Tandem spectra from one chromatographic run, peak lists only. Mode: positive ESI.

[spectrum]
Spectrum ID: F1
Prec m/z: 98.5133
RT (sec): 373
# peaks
78.0005: 17 / 82.9974: 4 /
86.0070: 2 / 87.0055: 100 /
88.0053: 5 / 90.9513: 1 /
92.9488: 2 / 95.0123: 5 /
96.0109: 83 / 97.0098: 8

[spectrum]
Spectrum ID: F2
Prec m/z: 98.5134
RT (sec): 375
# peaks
78.0012: 12 / 82.9973: 3 /
86.0079: 5 / 87.0054: 100 /
88.0056: 3 / 88.0244: 2 /
90.0091: 1 / 92.0053: 1 /
96.0108: 90 / 97.0106: 5

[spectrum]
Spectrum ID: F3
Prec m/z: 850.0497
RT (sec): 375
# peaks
115.0782: 12 / 152.1084: 10 /
299.9210: 14 / 543.9586: 10 /
558.4424: 10 / 666.6864: 11 /
773.2703: 11 / 807.9993: 100 /
809.0217: 19 / 850.0419: 17

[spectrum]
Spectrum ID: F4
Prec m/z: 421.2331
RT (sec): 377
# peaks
189.1014: 13 / 215.1401: 13 /
222.8787: 16 / 292.9203: 20 /
324.0827: 13 / 357.2098: 14 /
381.1017: 14 / 403.1367: 18 /
419.0649: 15 / 421.2330: 100

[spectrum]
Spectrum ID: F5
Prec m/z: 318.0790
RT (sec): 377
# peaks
88.0792: 23 / 131.0504: 20 /
271.2094: 22 / 272.8595: 68 /
277.0264: 23 / 293.0602: 24 /
295.0626: 100 / 295.8748: 29 /
299.0650: 19 / 301.2024: 21

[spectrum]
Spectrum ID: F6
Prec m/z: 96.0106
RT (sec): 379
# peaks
74.9903: 32 / 80.0137: 11 /
81.9993: 14 / 93.0009: 100 /
93.0213: 18 / 96.0099: 11

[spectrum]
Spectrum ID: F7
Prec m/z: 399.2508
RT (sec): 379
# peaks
101.0960: 37 / 115.9603: 43 /
133.9692: 34 / 199.0739: 65 /
299.1639: 100 / 346.9916: 39 /
366.9991: 53 / 377.0041: 33 /
379.3128: 21 / 399.2496: 70

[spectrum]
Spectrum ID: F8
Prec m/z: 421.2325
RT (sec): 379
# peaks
123.0842: 6 / 146.9830: 7 /
149.0116: 8 / 171.0331: 8 /
221.0598: 8 / 274.9315: 9 /
312.3254: 6 / 322.1454: 8 /
419.0835: 7 / 421.2306: 100

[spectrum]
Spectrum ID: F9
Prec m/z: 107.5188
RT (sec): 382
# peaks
75.0115: 28 / 84.0166: 83 /
86.0070: 58 / 87.0041: 85 /
88.9337: 21 / 90.9481: 19 /
93.0217: 74 / 95.0130: 100 /
96.0118: 33 / 97.9548: 22

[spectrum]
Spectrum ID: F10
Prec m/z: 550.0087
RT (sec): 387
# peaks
89.0608: 31 / 102.0695: 14 /
115.9609: 41 / 124.0804: 20 /
133.0859: 27 / 133.9724: 17 /
177.1154: 18 / 526.9939: 100 /
527.4943: 13 / 527.9921: 18

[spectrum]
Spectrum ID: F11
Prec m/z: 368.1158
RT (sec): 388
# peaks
101.0596: 44 / 129.0517: 100 /
132.9736: 52 / 149.0107: 62 /
164.9996: 54 / 174.9006: 46 /
179.0443: 46 / 192.9978: 51 /
241.1803: 56 / 349.2888: 50

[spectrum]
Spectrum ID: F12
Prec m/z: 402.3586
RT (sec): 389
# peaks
115.9644: 12 / 133.9712: 17 /
164.9853: 19 / 243.9405: 10 /
283.2649: 100 / 284.2653: 14 /
356.9898: 10 / 367.0012: 13 /
368.0005: 10 / 402.3564: 59

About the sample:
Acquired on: maXis 4G
Study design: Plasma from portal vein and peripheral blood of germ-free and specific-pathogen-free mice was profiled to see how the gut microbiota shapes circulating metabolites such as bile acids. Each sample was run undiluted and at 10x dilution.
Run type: blank
Study: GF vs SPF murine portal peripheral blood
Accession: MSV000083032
